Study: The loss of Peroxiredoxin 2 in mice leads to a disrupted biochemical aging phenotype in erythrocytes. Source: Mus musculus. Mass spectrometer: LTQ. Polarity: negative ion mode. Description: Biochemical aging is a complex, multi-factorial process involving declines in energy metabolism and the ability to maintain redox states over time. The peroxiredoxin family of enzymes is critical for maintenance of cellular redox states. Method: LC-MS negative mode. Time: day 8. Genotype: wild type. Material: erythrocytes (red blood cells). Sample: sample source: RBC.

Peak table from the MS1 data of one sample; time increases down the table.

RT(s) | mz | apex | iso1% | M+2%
303 | 807.9 | 1.6e3 | - | -
303 | 497.2 | 1.4e3 | - | -
303 | 558.2 | 1.2e3 | - | -
303 | 250.7 | 6.0e3 | - | -
303 | 261.2 | 5.1e3 | - | -
303 | 403.2 | 2.5e3 | - | -
303 | 490.7 | 2.3e3 | 48 | -
303 | 372.5 | 1.7e3 | - | -
303 | 308.7 | 1.6e3 | - | -
303 | 482.4 | 1.3e3 | - | -
303 | 396.5 | 1.3e3 | - | -
304 | 447.2 | 1.1e4 | 29 | -
304 | 298.3 | 8.0e3 | - | -
304 | 446.7 | 3.1e3 | - | -
304 | 401.1 | 2.3e3 | - | -
304 | 140.3 | 1.9e3 | - | -
304 | 596.8 | 1.1e3 | - | -
304 | 511.1 | 1.0e3 | - | -
304 | 708.3 | 9.9e2 | - | -
304 | 316.3 | 1.2e4 | - | -
304 | 212.2 | 5.3e3 | - | -
304 | 221.2 | 5.2e3 | - | -
304 | 449.2 | 3.5e3 | - | -
304 | 412.4 | 2.5e3 | - | -
304 | 375.5 | 2.3e3 | - | -
304 | 358.9 | 2.0e3 | - | -
304 | 370.2 | 1.9e3 | - | -
304 | 322.1 | 1.4e3 | - | -
304 | 323.6 | 1.1e3 | - | -
304 | 435.3 | 9.7e2 | - | -
305 | 267.2 | 9.1e3 | - | -
305 | 239.1 | 5.2e3 | - | -
305 | 268.3 | 3.3e3 | - | -
305 | 428.5 | 2.8e3 | - | -
305 | 454.1 | 2.6e3 | - | -
305 | 544.3 | 2.4e3 | - | -
305 | 450.2 | 2.2e3 | - | -
305 | 684.3 | 1.5e3 | - | -
305 | 816.5 | 1.4e3 | - | -
305 | 464.4 | 1.2e3 | - | -
305 | 547.5 | 1.1e3 | - | -
305 | 506.8 | 1.1e3 | - | -
305 | 632.4 | 1.0e3 | - | -
305 | 648.0 | 4.8e3 | 64 | 25
305 | 354.4 | 3.2e3 | - | -
305 | 634.2 | 2.6e3 | - | -
305 | 834.1 | 2.4e3 | - | -
305 | 715.4 | 1.7e3 | 57 | -
305 | 452.5 | 1.3e3 | - | -
305 | 503.4 | 1.3e3 | - | -
305 | 846.1 | 1.3e3 | - | -
305 | 460.6 | 1.2e3 | - | -
305 | 420.2 | 1.2e3 | - | -
305 | 288.1 | 1.2e3 | - | -
305 | 421.9 | 1.1e3 | - | -
306 | 266.4 | 1.0e4 | - | -
306 | 561.2 | 1.5e3 | - | -
306 | 404.3 | 1.2e3 | - | -
306 | 553.0 | 1.2e3 | - | -
306 | 274.0 | 1.0e4 | - | -
306 | 414.7 | 1.4e3 | - | -
306 | 492.3 | 1.3e3 | - | -
306 | 576.3 | 1.1e3 | - | -
307 | 344.2 | 5.3e3 | - | -
307 | 418.5 | 3.9e3 | - | -
307 | 348.6 | 3.8e3 | - | -
307 | 409.2 | 2.5e3 | - | -
307 | 349.9 | 2.0e3 | - | -
307 | 424.6 | 1.8e3 | - | -
307 | 848.6 | 1.7e3 | - | -
307 | 595.3 | 1.4e3 | - | -
307 | 534.5 | 1.4e3 | - | -
307 | 307.1 | 1.3e3 | - | -
307 | 523.2 | 1.1e3 | - | -
307 | 289.0 | 1.1e3 | - | -
307 | 424.1 | 5.5e3 | - | -
307 | 337.1 | 4.3e3 | - | -
307 | 728.3 | 4.3e3 | 35 | -
307 | 362.4 | 3.6e3 | - | -
307 | 442.9 | 2.4e3 | - | -
307 | 361.1 | 2.1e3 | - | -
307 | 374.2 | 2.0e3 | - | -
307 | 508.4 | 1.6e3 | - | -
307 | 870.1 | 1.5e3 | - | -
307 | 557.7 | 1.4e3 | - | -
307 | 873.4 | 1.4e3 | - | -
307 | 366.1 | 1.3e3 | - | -
307 | 506.3 | 1.3e3 | - | -
307 | 847.0 | 1.3e3 | - | -
307 | 580.4 | 1.0e3 | - | -
307 | 372.5 | 2.9e3 | - | -
307 | 130.2 | 2.9e3 | - | -
307 | 381.1 | 2.4e3 | - | -
307 | 439.4 | 2.2e3 | - | -
307 | 846.3 | 2.2e3 | - | -
307 | 398.3 | 1.9e3 | - | -
307 | 246.2 | 1.5e3 | - | -
307 | 466.4 | 1.5e3 | - | -
307 | 512.4 | 1.0e3 | - | -
308 | 144.4 | 7.4e3 | - | -
